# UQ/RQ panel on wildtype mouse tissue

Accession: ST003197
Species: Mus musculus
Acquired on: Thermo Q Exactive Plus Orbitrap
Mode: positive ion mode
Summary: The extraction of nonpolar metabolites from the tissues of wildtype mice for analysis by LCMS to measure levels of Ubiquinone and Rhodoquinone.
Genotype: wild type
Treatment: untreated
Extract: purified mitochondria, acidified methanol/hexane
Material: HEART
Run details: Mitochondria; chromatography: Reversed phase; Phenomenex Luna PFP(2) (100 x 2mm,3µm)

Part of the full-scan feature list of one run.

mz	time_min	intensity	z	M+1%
749.522	4.01	4.0e4	-	-
769.562	4.01	3.5e4	-	-
833.572	4.01	2.6e4	-	-
952.579	4.01	2.1e4	1	78
819.604	4.02	3.6e4	-	-
852.656	4.02	3.6e4	-	-
796.562	4.02	3.3e4	-	-
850.650	4.02	2.2e4	-	-
797.546	4.02	1.8e4	-	-
742.545	4.03	3.8e4	-	-
740.525	4.03	2.5e4	-	-
720.567	4.03	2.0e4	1	50
940.787	4.03	2.0e4	-	-
778.574	4.03	2.0e4	-	-
640.549	4.03	1.8e4	-	-
750.539	4.04	5.6e4	-	-
751.556	4.04	4.1e4	-	-
747.593	4.04	2.6e4	-	-
826.623	4.04	2.6e4	-	-
626.517	4.04	2.4e4	-	-
892.651	4.04	2.3e4	-	-
828.670	4.04	2.2e4	-	-
765.529	4.04	1.8e4	-	-
855.593	4.04	1.7e4	-	-
738.502	4.05	6.4e4	1	45
723.513	4.06	5.2e4	-	-
704.525	4.06	3.2e4	-	-
604.392	4.06	2.9e4	-	-
938.452	4.06	2.6e4	-	-
730.429	4.06	2.4e4	-	-
632.471	4.06	1.9e4	-	-
646.470	4.06	1.9e4	-	-
853.635	4.06	1.7e4	-	-
852.418	4.06	1.7e4	-	-
724.527	4.07	4.9e4	1	65
756.552	4.07	2.6e4	-	-
807.583	4.07	2.1e4	-	-
902.756	4.08	5.0e4	-	-
776.580	4.08	4.8e4	-	-
692.526	4.08	4.2e4	-	-
714.523	4.08	3.2e4	1	64
753.517	4.08	2.6e4	-	-
605.389	4.08	2.2e4	-	-
798.540	4.09	2.7e4	-	-
833.442	4.09	2.6e4	-	-
611.186	4.09	2.0e4	-	-
624.468	4.09	1.9e4	-	-
702.537	4.10	6.3e4	1	56
817.465	4.11	6.8e4	-	-
907.563	4.11	4.5e4	-	-
618.427	4.11	2.9e4	-	-
806.582	4.11	2.2e4	-	-
676.412	4.12	7.5e4	-	-
631.365	4.12	5.2e4	-	-
645.493	4.12	5.0e4	-	-
626.498	4.12	3.6e4	-	-
862.658	4.12	2.9e4	-	-
623.456	4.12	2.3e4	-	-
638.535	4.12	2.3e4	-	-
618.411	4.12	2.3e4	-	-
795.467	4.12	2.2e4	-	-
721.474	4.12	2.0e4	-	-
727.547	4.12	1.8e4	-	-
688.520	4.13	8.5e4	-	-
600.471	4.13	7.8e4	-	-
744.575	4.13	7.0e4	1	52
878.501	4.13	6.0e4	-	-
709.265	4.13	5.9e4	1	21
818.617	4.13	4.5e4	-	-
694.531	4.13	3.8e4	-	-
682.493	4.13	2.8e4	-	-
778.585	4.13	2.2e4	-	-
622.443	4.13	2.2e4	-	-
766.068	4.13	1.8e4	-	-
611.505	4.13	1.7e4	-	-
606.472	4.14	6.1e4	-	-
643.525	4.14	4.3e4	-	-
794.585	4.14	4.2e4	-	-
839.644	4.14	3.0e4	-	-
813.658	4.14	1.9e4	-	-
610.623	4.15	8.3e4	1	44
670.520	4.15	4.5e4	-	-
710.488	4.15	2.9e4	-	-
879.485	4.15	2.6e4	-	-
853.608	4.15	2.1e4	-	-
679.005	4.15	2.0e4	-	-
877.657	4.15	1.9e4	1	72
921.714	4.15	1.9e4	-	-
881.283	4.15	1.9e4	-	-
635.486	4.16	7.8e4	2	56
614.481	4.16	7.5e4	-	-
673.527	4.16	6.6e4	-	-
619.962	4.16	5.3e4	1	24
687.549	4.16	4.6e4	-	-
802.601	4.16	3.9e4	-	-
737.547	4.16	2.7e4	2	51
877.679	4.16	2.4e4	-	-
638.657	4.16	2.4e4	1	41
731.426	4.16	2.2e4	-	-
921.698	4.16	1.9e4	-	-
653.540	4.16	1.8e4	-	-
612.505	4.17	8.5e4	-	-
700.553	4.17	8.0e4	1	54
730.570	4.17	7.5e4	1	53
832.639	4.17	6.3e4	1	56
694.027	4.17	5.8e4	-	-
723.047	4.17	5.7e4	-	-
876.665	4.17	5.2e4	-	-
665.004	4.17	5.1e4	-	-
781.089	4.17	4.9e4	2	87
610.500	4.17	4.8e4	-	-
615.474	4.17	4.8e4	-	-
606.972	4.17	4.6e4	2	67
714.538	4.17	4.5e4	1	70
601.466	4.17	4.5e4	-	-
772.617	4.17	4.3e4	-	-
698.530	4.17	3.9e4	-	-
775.605	4.17	3.8e4	-	-
696.521	4.17	3.7e4	-	-
659.499	4.17	3.6e4	-	-
925.676	4.17	3.4e4	-	-
854.581	4.17	3.3e4	-	-
733.561	4.17	3.3e4	-	-
767.526	4.17	3.3e4	-	-
743.555	4.17	3.1e4	-	-
819.623	4.17	2.8e4	-	-
964.732	4.17	2.7e4	-	-
609.484	4.17	2.4e4	-	-
627.470	4.17	2.2e4	-	-
922.710	4.17	1.8e4	-	-
637.477	4.17	1.7e4	-	-
811.106	4.17	1.7e4	-	-
868.148	4.18	2.9e4	-	-
634.983	4.18	1.9e4	-	-
798.580	4.19	7.5e4	-	-
626.490	4.19	4.0e4	-	-
800.594	4.19	3.1e4	1	73
796.615	4.19	3.1e4	1	50
675.497	4.19	2.5e4	-	-
666.565	4.19	2.5e4	-	-
914.646	4.19	1.8e4	-	-
752.521	4.20	7.6e4	-	-
709.497	4.20	7.0e4	-	-
629.512	4.20	5.6e4	-	-
643.524	4.20	5.3e4	-	-
810.108	4.20	4.2e4	-	-
645.507	4.20	4.0e4	-	-
861.475	4.20	3.4e4	-	-
974.657	4.20	3.1e4	-	-
632.635	4.20	3.1e4	-	-
697.517	4.20	3.1e4	-	-
613.511	4.20	3.0e4	-	-
699.512	4.20	3.0e4	-	-
713.442	4.20	3.0e4	-	-
826.631	4.20	2.7e4	-	-
775.448	4.20	2.2e4	-	-
755.556	4.20	2.1e4	-	-
676.519	4.20	2.1e4	-	-
807.605	4.20	2.0e4	-	-
862.495	4.20	1.8e4	-	-
968.673	4.21	2.1e4	-	-
619.457	4.22	8.6e4	-	-
751.572	4.22	7.3e4	2	85
718.554	4.22	5.9e4	-	-
616.465	4.22	5.8e4	-	-
665.011	4.22	5.4e4	-	-
705.507	4.22	3.7e4	-	-
796.522	4.22	3.5e4	1	69
729.551	4.22	3.0e4	-	-
693.023	4.22	2.4e4	-	-
945.681	4.22	2.1e4	-	-
605.401	4.22	1.8e4	-	-
905.528	4.22	1.8e4	-	-
693.543	4.23	7.8e4	-	-
822.604	4.23	7.7e4	2	70
684.568	4.23	4.9e4	-	-
692.541	4.23	4.9e4	-	-
851.626	4.23	4.9e4	-	-
742.573	4.23	4.7e4	-	-
823.617	4.23	4.6e4	-	-
867.651	4.23	4.6e4	-	-
860.667	4.23	4.1e4	-	-
714.553	4.23	4.1e4	-	-
904.693	4.23	4.0e4	-	-
839.126	4.23	3.8e4	-	-
814.651	4.23	3.3e4	-	-
837.610	4.23	3.1e4	-	-
817.618	4.23	3.0e4	-	-
956.742	4.23	3.0e4	-	-
882.663	4.23	2.8e4	-	-
881.295	4.23	2.7e4	-	-
834.609	4.23	2.7e4	-	-
819.613	4.23	2.6e4	-	-
812.659	4.23	2.4e4	-	-
685.558	4.23	2.3e4	-	-
928.707	4.23	2.3e4	-	-
916.652	4.23	2.2e4	-	-
615.591	4.23	2.2e4	-	-
655.494	4.23	2.2e4	-	-
969.690	4.23	2.1e4	-	-
821.623	4.23	2.1e4	-	-
710.593	4.23	2.0e4	-	-
992.739	4.23	1.9e4	-	-
943.693	4.23	1.9e4	-	-
708.027	4.23	1.8e4	-	-
649.986	4.23	1.7e4	-	-
656.517	4.24	6.6e4	-	-
660.490	4.24	5.5e4	-	-
617.474	4.24	4.4e4	-	-
632.396	4.24	4.3e4	-	-
649.496	4.24	4.0e4	-	-
615.369	4.24	3.9e4	-	-
698.540	4.24	3.7e4	-	-
717.563	4.24	3.6e4	-	-
781.607	4.24	3.5e4	-	-
844.624	4.24	3.5e4	-	-
668.529	4.24	3.5e4	-	-
879.284	4.24	3.4e4	1	47
837.621	4.24	3.3e4	-	-
839.651	4.24	3.3e4	-	-
743.554	4.24	3.2e4	-	-
721.561	4.24	2.8e4	-	-
724.596	4.24	2.3e4	-	-
948.729	4.24	2.3e4	-	-
952.705	4.24	2.1e4	-	-
923.610	4.24	2.0e4	-	-
954.710	4.24	1.9e4	-	-
609.493	4.24	1.7e4	-	-
675.518	4.25	5.1e4	-	-
840.643	4.25	3.5e4	1	56
654.565	4.25	3.2e4	-	-
771.586	4.25	3.0e4	-	-
881.129	4.25	2.5e4	-	-
923.632	4.25	2.4e4	-	-
774.445	4.27	4.2e4	-	-
846.635	4.27	3.5e4	-	-
633.992	4.27	3.3e4	-	-
738.497	4.27	3.3e4	-	-
630.499	4.27	2.8e4	-	-
924.648	4.27	2.6e4	-	-
713.554	4.27	2.2e4	-	-
722.040	4.27	1.8e4	-	-
901.645	4.27	1.8e4	-	-
821.610	4.27	1.8e4	-	-
824.106	4.27	1.7e4	-	-
868.671	4.28	4.8e4	-	-
884.689	4.28	3.4e4	-	-
879.610	4.28	3.2e4	-	-
790.596	4.28	3.0e4	-	-
990.672	4.28	2.8e4	-	-
737.050	4.28	2.8e4	-	-
726.551	4.28	2.7e4	-	-
885.677	4.28	2.7e4	-	-
797.639	4.28	2.6e4	-	-
818.475	4.28	2.4e4	-	-
727.436	4.29	8.0e4	-	-
824.653	4.29	4.7e4	-	-
956.732	4.29	2.9e4	-	-
744.457	4.29	2.8e4	-	-
991.688	4.29	2.3e4	-	-
906.695	4.29	2.1e4	-	-
611.618	4.29	2.0e4	-	-
737.491	4.29	1.8e4	-	-
684.557	4.30	4.6e4	-	-
655.380	4.30	4.4e4	1	27
852.122	4.30	3.7e4	2	123
856.530	4.30	2.3e4	-	-
604.971	4.30	2.2e4	-	-
754.625	4.30	2.0e4	-	-
880.636	4.31	5.8e4	1	66
652.549	4.31	4.1e4	-	-
705.496	4.31	4.0e4	-	-
771.605	4.31	3.9e4	-	-
774.435	4.31	3.9e4	-	-
820.620	4.31	3.8e4	-	-
729.560	4.31	3.4e4	-	-
715.554	4.31	3.3e4	-	-
680.585	4.31	2.9e4	-	-
917.690	4.31	2.8e4	-	-
685.533	4.31	2.6e4	-	-
738.621	4.31	2.5e4	-	-
871.638	4.31	2.5e4	-	-
762.589	4.31	2.5e4	-	-
609.569	4.31	2.3e4	-	-
641.529	4.31	2.1e4	-	-
608.556	4.32	7.2e4	-	-
601.475	4.32	5.4e4	-	-
635.458	4.32	4.0e4	-	-
814.628	4.32	3.8e4	-	-
792.553	4.32	3.1e4	-	-
859.641	4.32	3.1e4	-	-
834.599	4.32	2.7e4	-	-
797.543	4.32	2.4e4	-	-
881.140	4.32	2.3e4	-	-
939.708	4.32	2.2e4	-	-
854.690	4.32	1.8e4	-	-
898.609	4.32	1.7e4	-	-
934.612	4.33	5.7e4	-	-
868.682	4.33	4.4e4	-	-
704.517	4.33	4.3e4	-	-
896.703	4.33	4.0e4	-	-
909.687	4.33	3.6e4	1	90
818.604	4.33	2.9e4	-	-
916.665	4.33	2.7e4	-	-
918.684	4.33	2.7e4	-	-
912.716	4.33	2.7e4	-	-
812.646	4.33	2.6e4	-	-
870.701	4.33	2.5e4	-	-
857.674	4.33	2.3e4	-	-
895.684	4.33	2.2e4	-	-
989.701	4.33	1.9e4	-	-
686.398	4.34	9.0e4	-	-
779.093	4.34	5.4e4	-	-
643.529	4.34	5.1e4	-	-
638.575	4.34	4.9e4	-	-
873.643	4.34	4.4e4	1	71
624.545	4.34	4.1e4	1	56
670.536	4.34	3.2e4	-	-
946.722	4.34	2.8e4	-	-
818.453	4.34	2.7e4	-	-
782.648	4.34	2.2e4	-	-
883.678	4.34	2.1e4	-	-
639.565	4.34	2.1e4	-	-
809.106	4.34	2.0e4	-	-
669.533	4.34	1.8e4	-	-
992.725	4.34	1.7e4	-	-
933.702	4.34	1.7e4	-	-
659.528	4.35	7.7e4	-	-
666.599	4.35	5.6e4	-	-
654.578	4.35	4.7e4	1	17
673.535	4.35	4.5e4	-	-
756.601	4.35	3.8e4	-	-
650.554	4.35	3.5e4	-	-
843.627	4.35	3.1e4	-	-
887.664	4.35	3.0e4	-	-
940.739	4.35	2.6e4	-	-
751.062	4.35	2.0e4	-	-
752.063	4.35	1.7e4	-	-
877.627	4.35	1.7e4	-	-
717.546	4.36	6.6e4	-	-
808.600	4.36	5.2e4	-	-
768.509	4.36	4.8e4	-	-
785.598	4.36	4.3e4	-	-
702.538	4.36	4.2e4	-	-
723.491	4.36	3.7e4	-	-
791.551	4.36	3.6e4	-	-
643.367	4.36	3.5e4	-	-
813.634	4.36	3.5e4	-	-
687.386	4.36	3.2e4	-	-
845.628	4.36	2.9e4	-	-
611.354	4.36	2.8e4	-	-
908.688	4.36	2.8e4	-	-
913.711	4.36	2.6e4	-	-
805.594	4.36	2.4e4	-	-
972.743	4.36	2.4e4	-	-
931.684	4.36	1.9e4	-	-
739.505	4.36	1.8e4	-	-
976.737	4.36	1.8e4	-	-
634.444	4.37	6.8e4	1	44
750.073	4.37	6.0e4	-	-
830.627	4.37	4.8e4	-	-
896.716	4.37	4.6e4	-	-
630.619	4.37	4.6e4	-	-
804.610	4.37	4.3e4	-	-
796.539	4.37	4.0e4	-	-
731.425	4.37	3.9e4	-	-
801.619	4.37	3.5e4	-	-
677.443	4.37	3.3e4	-	-
825.676	4.37	3.3e4	-	-
670.527	4.37	3.1e4	-	-
615.621	4.37	3.0e4	-	-
861.500	4.37	2.9e4	-	-
632.642	4.37	2.7e4	1	61
881.611	4.37	2.6e4	-	-
737.482	4.37	2.4e4	-	-
757.270	4.37	2.2e4	3	179
797.532	4.37	1.8e4	-	-
901.674	4.37	1.7e4	-	-
629.477	4.38	7.0e4	-	-
630.479	4.38	5.4e4	-	-
761.578	4.38	4.9e4	-	-
842.655	4.38	3.0e4	-	-
826.680	4.38	2.9e4	-	-
766.642	4.38	2.6e4	-	-
735.527	4.38	2.5e4	-	-
655.494	4.39	6.4e4	-	-
684.544	4.39	6.1e4	-	-
615.497	4.39	5.5e4	-	-
775.579	4.39	4.2e4	-	-
763.579	4.39	3.3e4	-	-
884.706	4.39	2.9e4	-	-
699.043	4.39	2.7e4	-	-
905.656	4.39	2.6e4	-	-
917.704	4.39	2.6e4	-	-
609.559	4.39	2.4e4	-	-
651.555	4.39	2.4e4	-	-
903.676	4.39	2.3e4	-	-
821.605	4.39	2.3e4	-	-
765.076	4.39	1.9e4	-	-
743.069	4.39	1.8e4	-	-
